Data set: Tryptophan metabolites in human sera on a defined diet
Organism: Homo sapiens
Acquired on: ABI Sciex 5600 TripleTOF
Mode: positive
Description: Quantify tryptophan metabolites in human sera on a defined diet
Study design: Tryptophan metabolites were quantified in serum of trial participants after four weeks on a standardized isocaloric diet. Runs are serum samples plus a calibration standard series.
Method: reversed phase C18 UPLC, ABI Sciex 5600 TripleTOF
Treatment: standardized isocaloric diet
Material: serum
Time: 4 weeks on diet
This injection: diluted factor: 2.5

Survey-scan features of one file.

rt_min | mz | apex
8.09 | 102.020 | 1.2e2
8.09 | 157.098 | 1.1e2
8.09 | 135.957 | 9.9e1
8.09 | 178.140 | 9.2e1
8.09 | 153.069 | 9.2e1
8.09 | 135.055 | 7.4e1
8.09 | 143.048 | 7.0e1
8.09 | 108.971 | 5.0e1
8.13 | 227.152 | 4.7e2
8.13 | 151.089 | 2.6e2
8.13 | 233.104 | 1.3e2
8.13 | 175.993 | 7.7e1
8.13 | 184.904 | 5.5e1
8.13 | 68.998 | 5.4e1
8.13 | 79.004 | 4.3e1
8.17 | 283.184 | 6.2e2
8.17 | 145.063 | 3.2e2
8.17 | 153.141 | 3.1e2
8.17 | 139.088 | 2.8e2
8.17 | 125.107 | 2.8e2
8.17 | 202.126 | 2.4e2
8.17 | 208.965 | 2.3e2
8.17 | 170.134 | 1.2e2
8.17 | 133.940 | 1.1e2
8.17 | 191.089 | 9.5e1
8.17 | 99.957 | 9.1e1
8.20 | 181.140 | 2.5e2
8.20 | 70.996 | 8.3e1
8.20 | 268.153 | 7.6e1
8.20 | 96.052 | 4.1e1
8.20 | 124.050 | 4.0e1
8.24 | 237.135 | 6.3e2
8.24 | 152.120 | 5.9e2
8.24 | 133.113 | 2.4e2
8.24 | 107.094 | 1.9e2
8.24 | 222.170 | 1.8e2
8.24 | 163.127 | 1.7e2
8.24 | 97.961 | 1.6e2
8.24 | 94.072 | 1.4e2
8.24 | 102.962 | 1.4e2
